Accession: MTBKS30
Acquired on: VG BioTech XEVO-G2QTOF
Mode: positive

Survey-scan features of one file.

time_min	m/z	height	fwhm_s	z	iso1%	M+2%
0.27	141.958	1.0e2	2	-	-	-
0.41	141.964	7.9e1	2	-	-	-
0.52	97.966	8.3e1	7	-	-	-
0.58	141.960	7.7e1	2	-	-	-
0.95	142.122	1.4e3	3	1	12	-
0.95	124.111	1.8e2	2	-	-	-
0.97	96.078	8.4e1	3	-	-	-
1.50	111.009	1.0e2	13	-	-	-
1.65	142.125	6.1e1	4	-	-	-
2.28	120.080	7.4e2	4	-	-	-
2.70	499.122	1.1e2	3	-	-	-
2.71	517.134	5.3e1	3	-	-	-
2.81	188.070	3.6e2	3	-	-	-
2.81	146.059	2.3e2	2	-	-	-
3.07	135.043	7.2e2	4	1	8	-
3.07	117.033	3.6e2	4	-	-	-
3.07	118.038	6.4e1	5	-	-	-
3.09	135.047	4.7e2	3	-	-	-
3.09	356.107	1.8e2	2	-	-	-
3.09	139.037	2.1e1	4	-	-	-
3.09	163.038	1.0e4	5	1	12	1
3.09	145.028	1.0e3	4	-	-	-
3.09	107.048	1.0e2	4	-	-	-
3.11	356.101	1.4e2	4	-	-	-
3.11	355.109	2.1e2	2	-	-	-
3.11	89.039	9.3e1	3	-	-	-
3.27	135.043	8.4e1	3	-	-	-
3.40	163.037	1.1e3	1	-	-	-
3.42	145.021	2.1e1	5	-	-	-
3.46	117.031	1.2e2	5	-	-	-
3.76	933.262	2.0e2	1	-	-	-
4.07	127.039	6.3e1	3	-	-	-
4.08	303.050	3.3e3	3	1	13	2
4.09	466.117	5.8e1	2	-	-	-
4.11	153.021	8.5e1	2	-	-	-
4.11	229.050	7.8e1	3	-	-	-
4.11	201.057	4.1e1	3	-	-	-
4.37	98.096	3.0e2	3	-	-	-
4.38	126.128	1.1e2	2	-	-	-
4.38	434.364	2.5e3	2	-	-	-
4.48	593.371	1.4e3	2	-	-	-
4.48	289.215	8.8e2	10	-	-	-
4.48	123.080	5.1e1	2	-	-	-
4.49	161.133	1.8e2	2	-	-	-
4.50	413.310	3.9e1	4	-	-	-
4.55	595.388	1.7e3	5	-	-	-
4.55	289.218	8.9e2	6	-	-	-
4.55	434.334	1.6e2	6	-	-	-
4.55	115.078	5.8e1	4	-	-	-
4.60	433.337	1.6e2	1	-	-	-
4.67	509.183	8.1e1	7	-	-	-
4.91	758.478	1.0e2	1	-	-	-
4.92	756.439	6.8e2	2	1	42	-
4.92	756.461	5.1e2	2	-	-	-
5.04	580.395	1.3e2	3	-	-	-
5.04	417.336	1.1e2	3	-	-	-
5.05	273.219	2.4e2	5	-	-	-
5.27	607.139	2.2e2	2	-	-	-
5.32	509.180	7.8e2	5	-	-	-
5.33	451.174	1.1e2	3	-	-	-
5.34	591.156	6.1e2	3	1	30	-
5.34	465.208	7.3e1	3	-	-	-
5.37	493.202	1.4e2	3	-	-	-
5.58	625.152	2.6e2	3	-	-	-
5.60	625.171	1.9e2	4	-	-	-
5.61	527.196	1.3e2	1	-	-	-
5.62	509.169	4.0e1	8	-	-	-
5.91	484.194	1.2e2	3	-	-	-
5.91	483.199	1.1e3	3	-	-	-
5.92	483.201	1.2e3	4	-	-	-
5.93	465.180	8.2e1	4	-	-	-
6.33	509.183	5.3e2	1	-	-	-
6.65	527.189	2.0e2	2	-	-	-
6.65	493.186	1.0e2	1	-	-	-
10.88	283.256	5.6e1	4	-	-	-
11.90	147.932	1.4e2	5	-	-	-
11.92	108.904	5.4e1	6	-	-	-
12.17	108.904	2.0e1	6	-	-	-
12.76	108.905	1.0e2	1	-	-	-
12.80	143.958	1.3e2	3	-	-	-
12.99	141.961	8.0e1	5	-	-	-
13.02	97.969	1.3e2	5	-	-	-
13.29	117.932	2.6e1	8	-	-	-
13.31	97.965	5.6e1	4	-	-	-
13.34	96.960	4.1e1	8	-	-	-
13.35	97.970	1.1e2	2	-	-	-
13.50	99.970	3.0e1	8	-	-	-
13.52	141.961	7.6e1	12	-	-	-
13.69	97.971	1.2e2	6	-	-	-
13.69	141.957	1.9e2	7	-	-	-
13.72	97.969	1.9e2	6	-	-	-
13.77	141.956	5.9e1	5	-	-	-
14.13	141.958	1.5e2	4	-	-	-
14.33	97.972	6.9e1	3	-	-	-
14.43	141.955	5.6e1	6	-	-	-
14.48	97.969	1.3e2	2	-	-	-
14.50	141.959	1.0e2	7	-	-	-
14.64	117.935	3.0e1	2	-	-	-
14.81	97.968	1.8e2	4	-	-	-
14.84	97.973	5.9e1	6	-	-	-
14.87	141.958	1.0e2	2	-	-	-
